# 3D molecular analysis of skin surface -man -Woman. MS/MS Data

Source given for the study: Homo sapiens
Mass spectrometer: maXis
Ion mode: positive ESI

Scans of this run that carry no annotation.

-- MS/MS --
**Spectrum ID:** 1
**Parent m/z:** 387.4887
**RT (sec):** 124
#Peak m/z,intensity
105.068,56
115.088,75
116.068,90
121.041,76
129.103,68
132.101,54
136.069,56
137.062,60
162.164,56
175.088,65
187.059,68
189.125,66
214.107,56
218.080,63
225.134,69
227.172,60
245.182,63
254.140,91
270.195,72
291.010,59
298.145,57
315.864,82
331.172,69
344.006,65
360.249,57
370.221,54
372.215,75
375.852,94
380.174,100
381.868,90
383.932,59
385.177,79
385.235,63

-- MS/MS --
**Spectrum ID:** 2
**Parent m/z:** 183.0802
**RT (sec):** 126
#Peak m/z,intensity
95.970,36
98.067,58
98.958,28
98.990,18
99.039,38
108.020,47
118.068,56
119.087,46
121.095,36
123.078,42
125.058,80
127.069,38
127.964,28
128.968,28
136.006,41
137.095,46
139.033,44
139.983,33
140.952,59
141.958,100
143.926,62
143.998,38
151.991,68
152.035,41
153.053,36
155.078,49
159.974,22
164.077,51
165.091,94
167.035,88
172.093,46
181.039,40
181.087,46

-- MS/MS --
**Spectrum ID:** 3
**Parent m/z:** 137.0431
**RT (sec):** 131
#Peak m/z,intensity
94.040,66
105.046,100
107.079,66
117.031,89
120.079,87
121.036,74
121.061,45
122.037,94
135.114,98

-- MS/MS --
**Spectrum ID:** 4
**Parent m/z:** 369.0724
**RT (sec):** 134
#Peak m/z,intensity
109.038,57
129.099,56
133.084,79
143.082,90
143.108,54
167.035,70
170.993,59
171.098,83
185.042,65
199.857,60
202.103,75
214.090,68
216.028,64
219.042,86
227.133,51
228.127,59
253.095,70
254.166,79
265.042,62
267.171,59
268.076,73
275.197,68
284.841,60
289.041,51
313.678,59
315.115,59
324.203,100
324.238,59
335.999,89
351.122,59
352.193,83
354.280,60
367.085,60
367.180,62
367.210,65
367.283,67

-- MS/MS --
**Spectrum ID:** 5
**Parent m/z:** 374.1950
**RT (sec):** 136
#Peak m/z,intensity
141.944,11
145.081,11
148.057,9
157.080,10
181.025,11
182.093,12
194.128,8
195.119,9
203.145,11
205.172,9
207.121,20
215.055,15
223.057,9
225.113,9
226.132,11
238.110,9
241.136,9
242.147,8
244.171,10
255.068,9
279.136,9
284.139,9
295.160,18
313.185,9
315.129,11
316.104,9
316.165,14
317.165,10
332.169,12
341.195,8
355.176,11
357.144,10
357.212,100
359.046,11
360.219,12
365.127,8

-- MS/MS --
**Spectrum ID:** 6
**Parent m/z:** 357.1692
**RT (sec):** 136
#Peak m/z,intensity
107.069,42
118.086,70
124.012,56
130.157,62
132.094,55
133.083,100
145.084,47
151.094,56
155.118,60
158.036,71
159.094,47
163.080,40
163.103,73
168.928,52
177.116,57
181.146,57
183.147,45
190.087,61
197.766,47
203.071,44
208.102,84
233.016,71
239.011,52
248.104,45
276.910,75
278.349,55
288.250,47
295.119,48
311.037,61
313.182,44
324.202,77
331.154,51
339.081,60
355.116,44
355.165,47
357.169,60

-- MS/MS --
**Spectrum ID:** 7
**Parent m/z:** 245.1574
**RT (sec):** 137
#Peak m/z,intensity
98.879,8
108.992,40
109.067,55
114.061,61
119.141,48
125.061,39
129.101,40
132.101,39
139.071,27
141.852,45
143.101,25
151.112,42
153.090,100
157.022,50
157.060,36
159.951,48
161.093,53
167.104,50
183.141,51
195.072,51
195.097,48
197.130,45
199.025,53
202.142,41
211.137,59
215.087,68
216.063,44
225.065,61
236.082,42
243.105,31
243.136,59
243.173,35
243.226,44

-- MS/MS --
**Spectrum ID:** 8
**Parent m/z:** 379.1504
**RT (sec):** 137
#Peak m/z,intensity
127.827,74
130.068,56
135.154,74
144.050,56
173.131,85
201.150,62
205.101,58
225.226,47
231.109,67
235.080,55
240.191,58
241.015,67
241.065,47
241.958,65
257.135,52
262.888,50
266.963,56
268.080,53
279.073,100
282.150,85
287.025,55
289.156,80
301.705,79
310.188,62
317.231,45
319.163,67
321.052,68
323.145,48
333.363,55
342.163,59
357.020,47
358.126,58
363.149,56
364.128,61
367.283,65
369.207,74

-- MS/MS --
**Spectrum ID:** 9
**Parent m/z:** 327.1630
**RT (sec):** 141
#Peak m/z,intensity
103.050,11
124.970,13
124.987,10
133.085,100
141.059,12
142.065,16
177.112,54
178.115,19
179.033,11
179.103,12
181.956,13
183.145,11
184.983,12
193.065,12
195.121,12
197.766,15
208.044,12
209.071,14
215.142,25
221.858,12
223.146,12
235.022,13
239.148,20
240.145,12
265.116,15
283.166,20
285.278,13
287.035,11
290.193,11
293.170,13
300.745,14
310.150,11
310.188,11
311.137,12
314.179,12
325.156,25

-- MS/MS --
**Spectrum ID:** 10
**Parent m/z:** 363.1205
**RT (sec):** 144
#Peak m/z,intensity
82.042,53
104.881,47
110.094,49
119.074,49
129.106,61
140.049,61
143.120,74
145.060,46
150.061,65
151.097,65
152.050,53
155.061,64
166.943,47
169.125,49
211.130,53
220.065,64
229.137,63
230.121,58
231.112,67
231.996,59
251.123,51
299.236,59
303.003,52
303.076,53
304.078,68
305.113,49
310.094,64
313.111,63
316.207,48
327.125,59
334.724,51
338.869,68
344.708,100
352.671,53
361.142,46

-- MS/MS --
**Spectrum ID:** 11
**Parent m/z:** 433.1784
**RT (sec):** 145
#Peak m/z,intensity
101.068,21
111.042,19
139.073,16
150.999,23
152.178,21
167.038,20
167.071,20
175.114,20
179.033,19
195.100,21
197.140,17
202.088,18
216.069,24
226.111,18
231.167,35
244.973,29
252.092,16
256.129,20
275.137,18
284.122,100
285.133,20
301.730,21
302.133,60
311.174,21
339.184,26
342.012,18
342.214,20
343.029,23
352.178,21
374.707,18
385.235,21
394.212,19
396.876,18
426.156,22

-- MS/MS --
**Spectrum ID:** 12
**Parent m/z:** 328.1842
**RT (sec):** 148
#Peak m/z,intensity
107.056,55
118.084,90
123.041,38
142.823,51
145.963,37
151.016,37
156.136,36
169.129,100
170.097,37
176.021,46
183.101,43
183.150,54
185.167,43
186.168,46
189.068,36
203.066,36
205.019,36
210.067,37
211.101,48
212.094,36
213.156,87
219.078,40
230.085,50
232.172,39
243.217,44
261.168,36
273.138,37
284.159,39
285.274,36
286.281,39
289.075,47
291.197,41
293.214,50
299.067,36
326.153,52
326.175,43

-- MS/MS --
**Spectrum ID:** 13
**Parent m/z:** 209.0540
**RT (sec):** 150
#Peak m/z,intensity
95.050,31
100.002,44
108.994,100
111.042,95
119.007,66
139.090,76
141.984,16
150.181,76
175.064,66
177.054,64
179.071,61
181.134,73
189.988,69
191.140,61
193.123,48
194.112,60
207.058,26
207.107,53

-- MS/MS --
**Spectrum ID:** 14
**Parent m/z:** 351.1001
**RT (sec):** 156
#Peak m/z,intensity
78.905,52
99.020,48
123.046,74
129.067,57
129.101,53
143.835,57
151.050,45
159.029,66
159.079,53
172.059,51
182.079,58
186.124,51
195.061,73
207.153,62
219.074,52
225.044,55
226.105,70
262.147,52
264.187,58
268.161,48
285.123,52
290.155,43
293.121,57
299.146,49
304.109,81
316.240,60
333.305,62
334.196,56
334.735,65
349.173,100
349.235,75

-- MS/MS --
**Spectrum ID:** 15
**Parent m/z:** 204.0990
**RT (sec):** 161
#Peak m/z,intensity
90.953,21
95.046,24
123.079,18
132.019,11
133.100,17
141.056,20
143.101,18
144.124,20
157.992,14
158.116,100
159.121,42
162.042,24
167.105,12
169.125,18
170.089,24
181.213,20
185.013,12
185.086,20
186.069,21
186.108,19
187.100,19
189.051,14
202.049,18
202.183,40

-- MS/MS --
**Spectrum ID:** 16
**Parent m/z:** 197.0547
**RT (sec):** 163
#Peak m/z,intensity
128.954,52
133.059,72
133.084,58
152.043,55
153.041,37
153.090,70
155.007,42
163.960,21
165.027,88
165.055,82
167.092,43
169.050,48
176.056,100
177.858,72
195.091,79
195.097,40

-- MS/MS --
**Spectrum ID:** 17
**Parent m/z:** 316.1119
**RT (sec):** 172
#Peak m/z,intensity
103.022,39
133.084,100
145.019,42
154.052,42
159.097,36
161.061,56
186.087,38
195.119,36
208.106,48
230.118,52
234.077,38
235.105,47
243.062,42
251.149,45
252.130,36
255.119,36
262.156,39
265.148,67
266.145,36
270.084,44
279.133,57
280.137,67
283.151,50
284.151,43
287.052,44
287.161,40
299.084,37
301.155,37
305.159,72
306.167,40
313.144,41
314.145,36

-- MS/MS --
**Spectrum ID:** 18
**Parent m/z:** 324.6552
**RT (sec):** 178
#Peak m/z,intensity
134.092,27
142.075,13
148.930,14
155.103,14
165.091,21
181.050,17
185.089,13
191.000,13
210.119,15
214.014,18
217.100,14
219.122,15
233.123,15
239.147,15
241.136,13
263.143,16
264.145,14
267.162,24
267.266,23
285.160,16
294.166,20
304.092,15
305.691,13
307.684,15
311.069,13
316.183,100
316.687,28
317.203,17
318.178,15
323.146,22

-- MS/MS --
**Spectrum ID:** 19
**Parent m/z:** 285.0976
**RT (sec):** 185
#Peak m/z,intensity
119.842,51
125.099,65
129.072,78
133.100,57
137.034,57
139.057,66
143.098,58
153.090,69
159.117,65
161.101,58
176.986,62
181.090,62
187.157,63
190.096,51
195.178,78
201.252,89
207.153,69
214.192,69
223.084,100
230.076,57
232.904,68
234.132,60
243.099,62
245.005,74
246.202,71
247.137,74
247.231,60
250.159,60
251.183,58
256.959,54
263.996,60
265.140,55
266.069,98
282.100,83
283.113,58
283.154,74

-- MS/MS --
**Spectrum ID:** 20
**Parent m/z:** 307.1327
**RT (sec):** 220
#Peak m/z,intensity
93.068,59
106.058,61
107.048,58
109.063,72
119.031,55
119.085,85
121.063,65
122.074,77
131.049,66
133.073,66
137.092,79
144.993,61
147.117,100
151.053,52
175.080,75
180.100,69
189.024,52
199.132,51
205.121,51
217.120,99
228.148,59
233.174,68
245.114,59
252.032,69
255.173,56
260.166,61
263.163,54
264.119,59
268.057,56
273.154,68
273.180,61
274.188,58
288.145,63
304.148,54
305.120,63
305.148,52

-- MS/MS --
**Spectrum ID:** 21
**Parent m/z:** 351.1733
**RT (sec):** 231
#Peak m/z,intensity
101.892,32
103.077,46
114.006,36
123.041,35
147.112,36
151.070,30
161.095,33
164.820,43
171.103,33
183.107,41
187.043,38
195.108,41
199.109,33
211.130,52
213.110,36
216.101,30
219.119,37
238.025,33
239.113,30
271.086,30
277.848,32
296.183,34
300.245,42
301.699,32
306.091,39
307.161,32
310.311,34
318.267,38
318.956,40
319.283,41
321.103,36
331.187,32
332.274,31
335.179,38
348.405,37
349.195,100

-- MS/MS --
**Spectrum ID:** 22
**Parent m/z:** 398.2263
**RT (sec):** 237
#Peak m/z,intensity
103.081,78
122.975,59
135.082,59
144.091,81
153.055,60
170.887,62
171.103,62
173.991,66
175.083,75
185.121,77
205.090,75
227.121,73
239.094,66
249.162,67
261.187,100
267.149,69
267.230,78
283.167,71
295.314,62
321.177,58
332.082,56
333.222,69
339.093,59
347.184,56
353.127,56
358.138,70
361.191,64
361.229,56
361.274,70
362.239,59
363.191,66
363.217,95
365.250,59
366.204,66
381.254,56
395.233,56

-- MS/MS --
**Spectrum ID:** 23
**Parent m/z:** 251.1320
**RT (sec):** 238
#Peak m/z,intensity
109.123,46
115.107,31
116.059,64
120.092,90
125.105,31
139.045,85
153.122,57
170.014,72
173.100,77
181.999,100
191.101,59
192.040,72
193.156,41
194.159,56
202.032,41
205.084,54
208.105,33
235.086,31
242.250,20
249.118,54
249.146,74

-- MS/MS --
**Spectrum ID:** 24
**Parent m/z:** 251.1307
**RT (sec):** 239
#Peak m/z,intensity
98.093,64
125.090,39
128.988,54
137.095,69
143.053,65
148.932,49
151.043,57
151.077,33
155.086,93
178.047,61
185.045,78
191.074,39
223.093,67
233.192,65
234.157,81
235.156,38
247.193,68
249.148,100
251.129,69

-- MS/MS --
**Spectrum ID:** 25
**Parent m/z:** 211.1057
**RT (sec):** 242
#Peak m/z,intensity
105.066,63
107.034,61
113.056,54
121.063,44
133.011,50
135.118,52
141.092,50
146.061,68
149.064,44
154.064,45
161.078,44
174.028,17
175.112,43
177.053,57
179.097,60
191.145,62
192.154,40
193.119,48
194.123,62
195.119,26
195.186,45
199.856,6
209.077,100
209.112,66
209.151,38

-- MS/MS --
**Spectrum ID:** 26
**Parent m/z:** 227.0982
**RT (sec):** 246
#Peak m/z,intensity
109.098,65
114.941,38
120.956,34
123.075,13
132.046,29
132.108,41
143.955,51
145.084,16
145.929,44
147.121,41
154.057,27
167.146,48
173.137,45
193.059,51
197.059,58
197.098,44
198.178,39
207.096,12
207.134,56
208.139,36
208.168,28
209.033,18
209.154,43
209.183,53
210.157,25
225.107,100
225.146,42

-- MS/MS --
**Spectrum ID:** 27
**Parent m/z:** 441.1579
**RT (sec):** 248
#Peak m/z,intensity
87.048,43
119.098,37
121.098,34
123.050,37
123.079,36
125.083,35
133.084,39
145.072,47
146.092,43
175.128,93
177.111,100
185.118,36
187.073,36
199.126,44
207.136,40
209.085,46
211.135,35
222.024,35
226.072,37
227.130,37
233.171,37
245.129,43
254.109,40
267.123,37
290.098,44
297.130,36
309.211,35
346.128,40
368.142,44
412.731,37
421.212,36
423.283,38
425.308,39
438.249,57
439.223,77
439.254,45

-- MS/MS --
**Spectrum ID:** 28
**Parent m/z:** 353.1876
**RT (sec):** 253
#Peak m/z,intensity
75.944,25
126.093,37
127.112,31
144.062,35
155.074,29
163.075,42
164.085,28
182.058,27
189.852,31
201.159,35
209.122,30
211.127,35
212.790,30
217.161,34
219.140,40
235.169,33
239.184,28
251.161,38
257.157,27
273.072,28
277.168,28
285.157,25
289.111,35
289.180,29
291.105,44
300.352,44
316.126,41
317.210,27
333.171,40
336.240,31
337.190,29
347.377,27
348.907,25
349.353,40
351.210,100
351.305,28

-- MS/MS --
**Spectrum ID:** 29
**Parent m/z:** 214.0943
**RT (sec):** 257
#Peak m/z,intensity
99.043,91
107.139,70
129.975,81
141.104,100
171.069,19
174.993,51
188.909,49
194.001,81
195.136,100
205.949,30
212.155,21

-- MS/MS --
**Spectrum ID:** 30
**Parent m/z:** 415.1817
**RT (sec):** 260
#Peak m/z,intensity
97.102,57
107.081,50
117.072,60
124.053,57
125.061,55
141.082,51
146.093,53
163.070,49
171.100,100
181.055,56
191.074,45
203.066,62
207.139,45
209.117,51
209.163,53
210.079,51
211.130,55
217.094,48
221.053,53
235.135,56
241.170,59
246.112,64
249.178,56
252.118,58
258.068,51
297.703,49
309.145,50
349.190,45
375.961,45
377.199,48
381.262,52
395.265,60
397.174,45
413.168,47
413.330,48
415.181,49

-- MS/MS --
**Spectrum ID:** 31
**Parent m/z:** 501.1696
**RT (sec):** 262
#Peak m/z,intensity
99.045,67
124.081,96
133.089,75
139.015,90
153.095,79
156.104,70
175.093,76
177.124,69
189.043,79
193.112,67
199.126,73
204.122,69
209.050,81
236.116,78
239.123,72
243.167,78
244.137,76
253.111,69
256.182,81
263.092,66
271.794,70
272.093,66
284.143,69
291.194,75
293.184,67
320.187,66
323.232,70
326.654,76
328.206,66
342.907,97
345.126,82
386.170,66
395.201,96
448.204,78
487.342,73
499.254,100

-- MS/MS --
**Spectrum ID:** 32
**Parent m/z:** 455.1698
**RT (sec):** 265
#Peak m/z,intensity
108.031,46
119.070,43
137.095,55
137.128,45
139.043,59
144.078,57
152.065,57
183.053,65
208.987,39
225.149,59
233.149,51
239.088,47
239.126,100
249.109,47
251.136,49
265.139,43
269.176,51
272.783,48
275.154,56
289.160,60
303.187,48
331.158,47
348.164,61
355.083,54
356.100,54
361.229,64
395.277,56
414.282,54
419.287,46
435.293,43
438.237,43
441.188,52
451.361,80
453.202,85
453.261,50
453.295,72

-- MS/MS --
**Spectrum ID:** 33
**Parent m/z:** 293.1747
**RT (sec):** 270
#Peak m/z,intensity
97.100,36
125.056,32
139.036,34
139.118,31
153.092,25
160.135,100
161.139,30
175.043,25
177.055,38
186.130,25
190.131,33
206.040,16
209.122,27
209.151,25
210.119,40
211.171,33
216.177,24
224.105,22
231.215,25
246.084,33
250.972,30
261.027,28
273.170,37
273.210,12
273.236,25
274.227,27
276.205,22
277.099,15
277.135,7
278.196,27
279.229,25
291.109,43
291.156,30
293.178,58

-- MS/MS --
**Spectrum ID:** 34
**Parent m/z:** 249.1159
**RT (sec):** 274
#Peak m/z,intensity
95.091,24
125.061,27
129.036,28
147.117,28
159.114,23
161.003,23
161.976,30
163.034,21
165.096,30
174.993,20
181.117,21
185.108,26
187.117,25
187.145,40
188.019,22
199.062,18
204.114,38
206.137,22
219.110,10
220.098,29
225.143,24
226.962,16
228.100,23
231.094,27
232.272,21
233.153,15
233.186,17
241.105,14
241.959,15
245.204,18
246.087,14
247.133,100
247.170,14
247.206,16

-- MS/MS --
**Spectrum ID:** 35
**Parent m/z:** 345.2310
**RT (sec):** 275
#Peak m/z,intensity
107.087,28
118.086,26
130.941,25
133.102,22
151.038,21
151.107,45
167.105,23
171.101,27
195.142,26
197.115,37
199.036,21
204.122,20
208.145,22
211.208,23
212.010,20
215.183,23
225.185,25
226.213,100
227.175,19
250.099,31
261.184,21
267.110,22
283.211,19
287.190,20
291.187,22
293.225,26
299.150,20
299.281,20
301.198,23
326.672,21
327.207,21
328.296,25
329.159,23
329.252,19
343.121,31
345.226,24

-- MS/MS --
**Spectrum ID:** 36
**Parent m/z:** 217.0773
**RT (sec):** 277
#Peak m/z,intensity
125.094,64
130.994,72
170.128,87
173.787,70
174.996,87
189.115,100
198.086,98
199.174,70

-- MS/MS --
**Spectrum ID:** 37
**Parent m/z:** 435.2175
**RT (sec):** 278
#Peak m/z,intensity
111.059,33
121.102,28
153.026,40
154.077,29
163.113,32
171.132,31
178.140,37
187.057,31
187.130,35
208.160,40
211.133,35
219.063,35
262.740,33
278.142,40
294.685,34
295.157,31
305.173,33
307.192,35
311.220,30
314.173,28
318.143,34
343.215,40
347.904,30
365.189,33
369.273,31
375.186,30
378.249,28
401.154,31
412.130,43
415.279,32
417.260,55
419.214,31
419.254,31
433.224,83
433.255,100
433.318,40

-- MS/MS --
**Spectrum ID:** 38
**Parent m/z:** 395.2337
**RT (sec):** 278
#Peak m/z,intensity
111.070,57
137.095,54
143.106,48
152.067,47
161.096,60
181.122,52
193.115,44
199.109,51
203.151,50
207.144,47
209.163,48
221.118,53
227.169,57
235.135,58
245.164,52
248.130,45
250.156,44
250.191,45
255.160,43
260.169,66
268.161,52
271.132,55
277.082,52
277.221,44
295.229,46
302.235,64
321.260,51
329.133,52
334.200,45
359.266,56
377.261,47
379.202,44
379.271,65
393.224,100
395.232,48
395.238,48

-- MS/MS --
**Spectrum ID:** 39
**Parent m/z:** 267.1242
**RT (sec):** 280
#Peak m/z,intensity
135.114,41
143.101,22
149.057,44
152.999,39
165.089,69
167.105,63
168.081,55
191.950,42
200.130,84
200.172,100
206.157,48
209.120,30
220.104,81
221.115,55
225.089,73
229.008,73
231.143,69
233.186,63
248.193,53
249.144,77
250.147,44
252.134,45
257.946,27
265.146,50

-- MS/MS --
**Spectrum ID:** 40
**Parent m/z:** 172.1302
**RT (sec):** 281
#Peak m/z,intensity
90.902,45
114.019,34
114.125,32
115.061,10
119.087,34
121.098,15
128.108,100
130.005,22
142.125,36
143.120,36
144.098,30
145.118,13
148.038,34
155.128,38
156.139,45
169.022,25
